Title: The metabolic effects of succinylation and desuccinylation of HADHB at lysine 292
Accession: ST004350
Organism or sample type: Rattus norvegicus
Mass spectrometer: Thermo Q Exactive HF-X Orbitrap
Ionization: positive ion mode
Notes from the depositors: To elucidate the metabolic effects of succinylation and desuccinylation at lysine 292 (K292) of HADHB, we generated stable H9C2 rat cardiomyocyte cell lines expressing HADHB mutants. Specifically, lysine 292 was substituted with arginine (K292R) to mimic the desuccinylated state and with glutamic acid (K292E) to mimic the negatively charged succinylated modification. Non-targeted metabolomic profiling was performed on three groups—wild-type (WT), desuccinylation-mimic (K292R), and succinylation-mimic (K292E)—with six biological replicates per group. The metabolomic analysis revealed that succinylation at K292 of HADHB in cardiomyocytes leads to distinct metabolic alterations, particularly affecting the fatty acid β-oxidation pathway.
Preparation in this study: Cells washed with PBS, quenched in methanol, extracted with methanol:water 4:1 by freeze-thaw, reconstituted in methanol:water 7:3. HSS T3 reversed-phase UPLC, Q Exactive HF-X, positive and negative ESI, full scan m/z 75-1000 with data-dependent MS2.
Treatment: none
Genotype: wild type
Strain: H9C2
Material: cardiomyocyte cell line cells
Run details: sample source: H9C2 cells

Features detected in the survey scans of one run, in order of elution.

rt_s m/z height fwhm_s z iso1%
45 622.539 6.8e6 4 - -
45 514.902 6.5e6 4 - -
45 264.014 5.9e6 6 - -
45 158.166 5.7e6 4 - -
45 798.410 5.5e6 4 - -
45 632.819 4.9e6 4 - -
45 572.865 4.9e6 4 - -
45 352.801 4.8e6 14 - -
45 114.893 4.8e6 5 - -
45 376.928 4.8e6 4 - -
45 354.800 4.6e6 14 - -
45 188.176 4.5e6 3 - -
45 274.839 4.3e6 6 - -
45 472.693 4.2e6 5 - -
45 460.940 4.2e6 5 - -
45 276.789 4.1e6 4 - -
45 494.843 4.1e6 4 - -
45 227.944 3.9e6 16 - -
45 285.903 3.6e6 7 - -
45 436.962 3.6e6 4 - -
45 528.669 3.4e6 7 - -
45 748.740 3.2e6 6 - -
45 331.921 3.2e6 7 - -
45 397.861 3.0e6 4 - -
45 434.964 3.0e6 4 - -
45 334.794 2.8e6 5 - -
45 357.003 2.6e6 4 - -
45 249.000 2.6e6 3 - -
45 455.819 2.6e6 4 - -
45 286.772 2.5e6 3 - -
45 468.717 2.4e6 12 - -
45 461.777 1.6e6 4 - -
45 452.710 1.5e6 3 - -
46 302.115 9.7e6 4 - -
46 214.006 9.7e6 13 - -
46 377.005 9.1e6 4 - -
46 516.902 7.0e6 5 - -
46 318.971 6.9e6 4 - -
46 221.988 6.5e6 7 - -
46 379.003 5.7e6 4 - -
